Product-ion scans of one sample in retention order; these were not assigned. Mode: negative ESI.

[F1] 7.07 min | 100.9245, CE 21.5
[99.924,53]
[100.903,1]
[100.924,87]
[100.932,100]

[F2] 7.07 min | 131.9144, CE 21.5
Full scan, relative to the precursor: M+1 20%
[99.924,24]
[100.932,6]
[115.919,100]

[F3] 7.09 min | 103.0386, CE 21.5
[57.033,35]
[100.924,100]
[103.039,20]

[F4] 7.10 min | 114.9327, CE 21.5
[67.997,3]
[68.994,17]
[71.048,2]
[97.930,9]
[99.924,68]
[114.933,100]

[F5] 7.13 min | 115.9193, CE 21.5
[99.924,10]
[115.919,100]

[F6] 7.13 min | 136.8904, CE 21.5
[93.033,11]
[93.044,6]
[136.891,100]

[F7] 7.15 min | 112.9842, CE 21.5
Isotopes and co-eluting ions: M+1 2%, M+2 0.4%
[68.994,100]
[112.984,11]

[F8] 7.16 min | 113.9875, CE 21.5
[56.927,6]
[68.994,100]
[69.998,74]
[97.930,29]
[113.988,23]

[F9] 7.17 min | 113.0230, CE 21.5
[68.994,100]

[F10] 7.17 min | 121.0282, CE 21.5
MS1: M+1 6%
[55.925,6]
[100.924,6]
[121.028,100]

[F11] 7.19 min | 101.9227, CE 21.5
[99.924,100]
[101.923,27]

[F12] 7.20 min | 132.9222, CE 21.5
[100.932,6]
[115.919,100]
[116.919,4]
[132.922,21]

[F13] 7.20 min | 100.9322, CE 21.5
[70.940,3]
[70.944,2]
[100.932,100]

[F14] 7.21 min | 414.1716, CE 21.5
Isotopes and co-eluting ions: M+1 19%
[51.980,17]
[70.895,74]
[99.924,58]
[112.137,20]
[115.919,45]
[144.922,53]
[260.328,21]
[287.176,23]
[369.174,100]

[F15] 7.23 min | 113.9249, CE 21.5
[68.994,38]
[69.998,28]
[78.946,2]
[81.942,2]
[97.930,9]
[113.925,100]

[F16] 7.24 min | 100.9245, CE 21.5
[77.972,1]
[100.924,100]

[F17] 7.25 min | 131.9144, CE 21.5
[99.924,23]
[100.932,4]
[115.919,100]

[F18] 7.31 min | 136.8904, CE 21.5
[66.991,3]
[93.033,14]
[93.044,6]
[136.890,100]

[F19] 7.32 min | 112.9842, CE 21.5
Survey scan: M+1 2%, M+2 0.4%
[68.994,100]
[112.984,10]

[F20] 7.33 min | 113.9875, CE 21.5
[51.922,5]
[68.994,100]
[69.998,92]
[97.930,30]
[113.988,13]

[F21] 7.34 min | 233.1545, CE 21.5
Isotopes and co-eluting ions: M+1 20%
[220.136,2]
[233.154,100]

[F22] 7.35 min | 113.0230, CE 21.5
[68.994,100]

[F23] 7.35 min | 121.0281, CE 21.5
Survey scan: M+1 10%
[77.957,5]
[78.049,4]
[100.925,6]
[102.109,5]
[121.028,100]

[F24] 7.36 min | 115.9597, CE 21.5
[99.924,100]
[115.961,6]

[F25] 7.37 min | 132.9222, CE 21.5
[100.932,6]
[115.919,100]
[116.919,5]
[132.922,20]

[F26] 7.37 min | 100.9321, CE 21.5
[70.939,1]
[70.944,2]
[98.896,1]
[100.932,100]

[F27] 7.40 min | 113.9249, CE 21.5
[68.994,34]
[69.998,29]
[85.103,2]
[86.884,2]
[97.930,13]
[98.096,2]
[113.925,100]

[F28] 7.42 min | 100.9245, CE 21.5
[52.963,1]
[100.924,100]

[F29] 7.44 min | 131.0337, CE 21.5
[87.043,24]
[99.924,100]
[113.925,70]
[131.034,12]

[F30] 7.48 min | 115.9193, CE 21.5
[70.559,2]
[99.924,10]
[115.919,100]

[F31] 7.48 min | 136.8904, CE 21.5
[63.001,4]
[87.865,4]
[93.033,12]
[93.044,6]
[136.891,100]

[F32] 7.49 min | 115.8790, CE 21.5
[70.853,13]
[99.924,100]
[115.877,6]

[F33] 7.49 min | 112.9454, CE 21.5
[68.994,100]

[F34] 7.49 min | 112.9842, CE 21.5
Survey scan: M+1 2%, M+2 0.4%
[68.994,100]
[112.984,11]

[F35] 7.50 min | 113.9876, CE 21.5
[57.055,4]
[64.076,4]
[68.994,100]
[69.998,73]
[97.930,29]
[113.988,17]

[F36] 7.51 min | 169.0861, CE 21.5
[71.048,19]
[125.096,100]
[169.086,35]

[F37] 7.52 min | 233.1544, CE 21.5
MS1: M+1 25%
[50.111,2]
[55.558,2]
[70.323,19]
[88.979,2]
[143.530,2]
[144.500,2]
[146.132,2]
[233.154,100]

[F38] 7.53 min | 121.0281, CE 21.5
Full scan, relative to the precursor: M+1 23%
[54.388,4]
[70.704,27]
[106.810,4]
[109.365,4]
[121.028,100]

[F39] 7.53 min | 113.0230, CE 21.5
[68.994,100]

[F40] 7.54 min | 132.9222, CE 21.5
[100.932,6]
[115.919,100]
[116.920,5]
[132.922,20]

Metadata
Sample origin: Solanum lycopersicum
Acquired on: Thermo Q Exactive Plus Orbitrap
Extract: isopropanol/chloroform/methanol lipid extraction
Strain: Moneymaker
Method: C30 reversed phase, negative mode
Treatment: control (no waterlogging)
Material: roots
Sample: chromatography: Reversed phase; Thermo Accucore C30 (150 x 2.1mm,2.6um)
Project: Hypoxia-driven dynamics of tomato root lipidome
